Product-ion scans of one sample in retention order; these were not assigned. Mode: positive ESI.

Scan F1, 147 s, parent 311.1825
#mass/charge, abundance
311.183, 1000
235.106, 53
129.103, 59
120.081, 88
86.097, 129
84.082, 83
82.955, 48
80.987, 43
72.081, 89
70.066, 65
68.064, 44

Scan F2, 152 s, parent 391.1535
#mass/charge, abundance
391.154, 1000
178.087, 19
177.086, 622
176.082, 778
149.091, 33
149.054, 133
149.023, 56
148.087, 61
148.051, 256
129.103, 16
86.097, 30
84.081, 18
70.066, 18

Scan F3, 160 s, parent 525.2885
#mass/charge, abundance
525.289, 1000
469.810, 51
413.152, 46
389.749, 49
330.942, 45
310.175, 83
138.943, 50
136.077, 71
129.103, 59
120.082, 99
110.072, 50
86.097, 167
76.020, 42
72.082, 138
70.066, 117

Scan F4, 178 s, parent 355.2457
#mass/charge, abundance
355.246, 1000
343.087, 76
325.074, 61
255.243, 42
233.877, 43
198.103, 47
196.097, 67
146.145, 43
146.061, 68
91.923, 56
86.097, 70
85.066, 43
84.082, 52
69.072, 43

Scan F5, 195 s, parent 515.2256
#mass/charge, abundance
515.224, 1000
508.388, 87
224.839, 69
168.103, 94
98.019, 70
86.097, 108
72.082, 72

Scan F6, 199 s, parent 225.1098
#mass/charge, abundance
225.111, 1000
203.878, 82
179.071, 131
125.079, 119
81.070, 83

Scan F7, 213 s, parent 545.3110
#mass/charge, abundance
545.312, 550
540.101, 59
535.859, 63
520.324, 62
513.846, 62
441.067, 66
437.728, 61
422.245, 67
421.236, 1000
420.227, 185
407.845, 69
406.211, 161
298.167, 159
297.160, 562
271.145, 348
84.081, 57
50.901, 38

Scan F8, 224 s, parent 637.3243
#mass/charge, abundance
468.247, 21
347.160, 251
344.173, 41
343.165, 46
303.171, 236
180.102, 1000
168.066, 52
164.071, 27
124.076, 36

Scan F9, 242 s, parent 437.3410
#mass/charge, abundance
437.343, 1000
419.289, 145
341.245, 98
295.241, 93
253.196, 96
225.164, 67
199.149, 97
197.133, 72
187.148, 135
185.133, 66
173.133, 107
171.117, 79
159.117, 72
157.102, 91
149.133, 95
145.102, 109
143.086, 71
141.067, 81
135.117, 81
133.101, 75
121.101, 90
119.086, 127
109.102, 112
107.086, 92
97.102, 104
95.086, 186
93.070, 78
69.070, 92

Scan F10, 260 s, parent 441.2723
#mass/charge, abundance
441.274, 1000
316.172, 91
257.004, 57
189.128, 69
149.096, 60
95.050, 104
81.071, 103
69.071, 48

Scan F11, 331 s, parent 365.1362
#mass/charge, abundance
365.136, 1000
167.993, 52
138.978, 47
131.124, 55
119.002, 45

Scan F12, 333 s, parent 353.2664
#mass/charge, abundance
353.267, 1000
337.776, 34
335.166, 178
278.073, 31
230.141, 56
204.854, 36
117.130, 34
113.904, 27
93.071, 27
63.041, 27
55.895, 27

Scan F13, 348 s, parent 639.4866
#mass/charge, abundance
608.492, 76
394.711, 80
357.232, 445
339.221, 1000
321.210, 593
281.017, 72
266.273, 74
95.018, 57
54.009, 50

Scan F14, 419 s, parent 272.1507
#mass/charge, abundance
272.151, 1000
231.124, 190
230.140, 483
222.264, 65
178.052, 75

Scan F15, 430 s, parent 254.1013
#mass/charge, abundance
254.099, 521
195.013, 1000
107.060, 162

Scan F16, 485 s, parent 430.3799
#mass/charge, abundance
430.383, 905
310.273, 130
225.978, 70
205.122, 110
165.091, 1000
164.084, 489
163.113, 83
79.045, 61

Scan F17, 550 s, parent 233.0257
#mass/charge, abundance
186.900, 59
150.066, 266
147.014, 299
108.920, 58
105.004, 100
104.009, 1000
87.978, 521
83.951, 53
83.061, 124

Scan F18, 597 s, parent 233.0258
#mass/charge, abundance
150.067, 145
147.014, 234
105.004, 96
104.009, 1000
87.978, 512
83.061, 86

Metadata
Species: Homo sapiens
Mass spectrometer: Q Exactive
Material: feces
Time: visit T3
Extract: methanol-water (1:1)
Clinical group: rheumatoid arthritis
Method: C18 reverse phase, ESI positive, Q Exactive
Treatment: anti-inflammatory diet
Study: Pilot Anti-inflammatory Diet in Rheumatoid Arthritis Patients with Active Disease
